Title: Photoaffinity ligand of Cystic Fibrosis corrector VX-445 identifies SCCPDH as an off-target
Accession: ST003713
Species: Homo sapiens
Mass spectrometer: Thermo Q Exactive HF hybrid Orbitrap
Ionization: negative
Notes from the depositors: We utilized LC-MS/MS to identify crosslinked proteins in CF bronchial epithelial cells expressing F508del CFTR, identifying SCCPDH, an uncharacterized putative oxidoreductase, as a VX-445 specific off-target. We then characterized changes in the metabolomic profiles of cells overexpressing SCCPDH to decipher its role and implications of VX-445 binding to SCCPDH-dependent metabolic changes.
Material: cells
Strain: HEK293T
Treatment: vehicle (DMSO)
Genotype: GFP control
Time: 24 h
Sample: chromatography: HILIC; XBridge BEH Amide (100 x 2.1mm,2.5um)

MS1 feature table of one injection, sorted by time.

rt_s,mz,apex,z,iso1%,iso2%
332,328.107,2.7e4,-,-,-
333,152.986,4.1e4,-,-,-
334,196.946,2.7e4,-,-,-
334,264.934,2.5e4,-,-,-
334,167.020,1.1e5,1,8,-
334,348.896,2.9e4,-,-,-
335,157.011,2.4e4,-,-,-
335,269.088,1.3e5,1,11,-
335,208.072,2.3e4,-,-,-
336,128.034,7.9e4,-,-,-
336,119.034,2.8e4,-,-,-
336,299.121,2.7e4,-,-,-
336,310.114,2.6e4,-,-,-
336,469.283,2.3e4,-,-,-
336,105.019,6.8e4,-,-,-
337,266.088,2.6e4,-,-,-
337,217.083,1.9e5,1,8,-
337,187.072,1.3e5,1,9,-
337,187.108,6.2e4,-,-,-
337,132.029,1.5e5,-,-,-
337,555.483,7.3e4,1,24,-
337,385.322,7.3e4,1,20,-
337,206.103,1.2e5,1,10,-
337,146.081,4.3e4,-,-,-
337,214.153,2.3e4,-,-,-
338,203.067,6.0e4,-,-,-
338,173.008,5.7e4,-,-,-
338,220.988,4.9e4,-,-,-
338,173.056,4.7e4,-,-,-
338,243.062,4.2e4,-,-,-
338,147.029,3.4e4,-,-,-
338,259.130,3.4e4,-,-,-
338,198.991,3.1e4,-,-,-
338,175.035,1.7e5,1,6,5
338,473.245,5.6e4,1,19,-
338,101.024,4.4e4,-,-,-
338,96.960,3.6e4,-,-,-
338,197.149,3.4e4,-,-,-
338,440.132,2.9e4,-,-,-
338,88.040,2.8e4,-,-,-
338,382.100,2.5e4,-,-,-
338,216.163,2.0e5,1,12,-
338,285.073,1.6e5,1,13,-
338,154.965,7.2e4,-,-,-
338,275.089,6.2e4,-,-,-
338,378.098,4.8e4,1,17,-
338,138.970,4.5e4,-,-,-
338,289.068,2.6e4,-,-,-
338,94.981,2.6e4,-,-,-
338,174.040,2.4e4,-,-,-
339,302.099,1.4e5,1,12,-
339,191.019,2.8e4,-,-,-
339,176.997,2.8e4,-,-,-
339,92.996,8.8e4,-,-,-
339,490.224,7.2e4,1,22,-
339,235.003,4.9e4,-,-,-
339,217.013,3.9e4,-,-,-
339,283.147,2.6e4,-,-,-
339,96.970,5.8e4,-,-,-
339,240.051,3.1e4,-,-,-
339,273.017,2.9e4,-,-,-
339,267.010,2.5e4,-,-,-
339,136.862,2.3e4,-,-,-
339,110.024,2.2e4,-,-,-
340,100.933,5.2e4,-,-,-
340,185.006,5.1e4,-,-,-
340,167.015,3.2e4,-,-,-
340,317.007,2.2e4,-,-,-
340,106.040,1.0e5,-,-,-
340,231.931,9.8e4,-,-,-
340,116.928,6.7e4,-,-,-
340,291.007,3.9e4,-,-,-
340,256.059,3.0e4,-,-,-
340,84.951,2.8e4,-,-,-
340,512.206,2.4e4,-,-,-
340,202.997,1.5e5,1,7,-
340,82.954,7.5e4,-,-,-
340,303.055,2.8e4,-,-,-
340,187.941,2.7e4,-,-,-
340,146.987,2.6e4,-,-,-
340,325.065,2.9e4,-,-,-
341,188.981,8.4e4,-,-,-
341,130.992,3.4e4,-,-,-
341,170.987,3.4e4,-,-,-
341,358.018,2.8e4,-,-,-
341,304.079,2.2e4,-,-,-
341,342.044,8.9e4,1,12,-
342,194.988,2.4e4,-,-,-
342,134.865,4.0e4,-,-,-
342,132.867,1.2e5,-,-,-
342,134.864,6.9e4,-,-,-
343,136.862,3.4e4,-,-,-
344,190.928,5.6e4,-,-,-
344,293.049,4.1e4,-,-,-
344,143.034,2.4e4,-,-,-
344,217.029,8.1e4,-,-,-
345,225.061,9.7e4,1,8,-
345,269.088,8.1e4,-,-,-
345,242.052,3.7e4,-,-,-
345,146.938,3.2e4,-,-,-
345,161.045,3.5e4,-,-,-
346,113.024,3.1e4,-,-,-
346,71.014,4.5e4,-,-,-
347,289.102,4.6e4,1,18,-
348,263.097,2.4e4,-,-,-
348,102.957,3.3e4,-,-,-
350,174.955,4.6e4,-,-,-
350,316.948,2.8e4,-,-,-
352,226.995,2.9e4,-,-,-
352,209.004,2.6e4,-,-,-
352,270.052,2.3e4,-,-,-
353,241.010,2.9e4,-,-,-
353,423.007,2.2e4,-,-,-
354,259.001,3.7e4,-,-,-
354,308.998,3.0e4,-,-,-
354,387.026,2.2e4,-,-,-
354,351.008,2.7e4,-,-,-
354,368.999,2.3e4,-,-,-
354,399.096,4.1e4,-,-,-
354,264.028,3.4e4,-,-,-
354,405.016,2.6e4,-,-,-
354,84.009,2.4e4,-,-,-
355,146.965,3.7e4,-,-,-
355,401.005,2.2e4,-,-,-
355,144.991,3.6e4,-,-,-
355,357.089,2.9e4,-,-,-
355,405.104,2.7e4,-,-,-
355,152.996,2.7e4,-,-,-
355,360.130,5.9e4,1,18,-
355,238.025,3.6e4,-,-,-
355,355.020,2.9e4,-,-,-
355,300.025,2.7e4,-,-,-
355,265.044,3.3e4,-,-,-
356,341.004,3.3e4,-,-,-
356,323.013,3.3e4,-,-,-
356,451.110,3.6e4,-,-,-
356,172.957,3.1e4,-,-,-
356,319.002,2.3e4,-,-,-
356,519.097,3.8e4,1,25,-
356,270.036,2.7e4,-,-,-
357,316.041,1.5e5,1,11,-
357,129.975,4.5e4,-,-,-
357,587.085,2.5e4,-,-,-
357,157.011,3.7e4,-,-,-
357,373.010,3.1e4,-,-,-
357,338.024,2.5e4,-,-,-
357,655.073,2.3e4,-,-,-
357,304.185,2.3e4,-,-,-
357,384.029,1.2e5,1,15,-
357,116.071,1.4e5,-,-,-
357,452.016,1.0e5,1,19,-
357,406.011,2.4e4,-,-,-
358,124.121,1.9e5,-,-,-
358,520.004,6.6e4,1,24,-
358,396.071,2.4e4,-,-,-
358,192.109,1.0e5,1,9,-
358,184.058,7.4e4,-,-,-
358,464.059,2.9e4,-,-,-
358,587.992,6.4e4,1,23,-
358,723.967,5.2e4,1,23,-
358,655.980,5.1e4,1,22,-
358,532.046,3.0e4,-,-,-
358,600.035,3.2e4,-,-,-
358,659.972,2.9e4,-,-,-
359,668.022,3.6e4,-,-,-
359,803.998,3.1e4,-,-,-
359,791.955,3.0e4,-,-,-
359,591.984,2.7e4,-,-,-
359,114.989,5.1e4,-,-,-
359,760.408,2.2e4,-,-,-
360,798.430,4.5e4,-,-,-
360,736.010,3.1e4,-,-,-
360,764.436,3.9e4,-,-,-
360,866.417,3.5e4,-,-,-
360,828.398,2.5e4,-,-,-
360,832.424,3.9e4,-,-,-
360,794.404,3.3e4,-,-,-
360,900.411,4.0e4,-,-,-
360,934.405,3.5e4,-,-,-
360,862.392,2.9e4,-,-,-
360,968.399,2.5e4,-,-,-
360,696.448,2.5e4,-,-,-
361,726.417,2.8e4,-,-,-
361,730.442,3.8e4,-,-,-
361,1036.387,2.5e4,-,-,-
361,124.007,2.2e5,-,-,-
361,764.938,2.4e4,-,-,-
362,114.989,1.5e5,-,-,-
362,997.158,2.8e4,-,-,-
363,191.994,1.1e5,-,-,-
364,657.388,5.9e4,-,-,-
364,1042.482,4.0e4,-,-,-
364,1019.820,3.2e4,-,-,-
364,861.852,5.6e4,-,-,-
365,929.171,3.0e4,-,-,-
365,997.491,2.8e4,3,151,-
365,114.989,1.9e5,-,-,-
365,827.892,4.4e4,-,-,-
365,759.905,3.7e4,-,-,-
365,1020.154,2.9e4,-,-,-
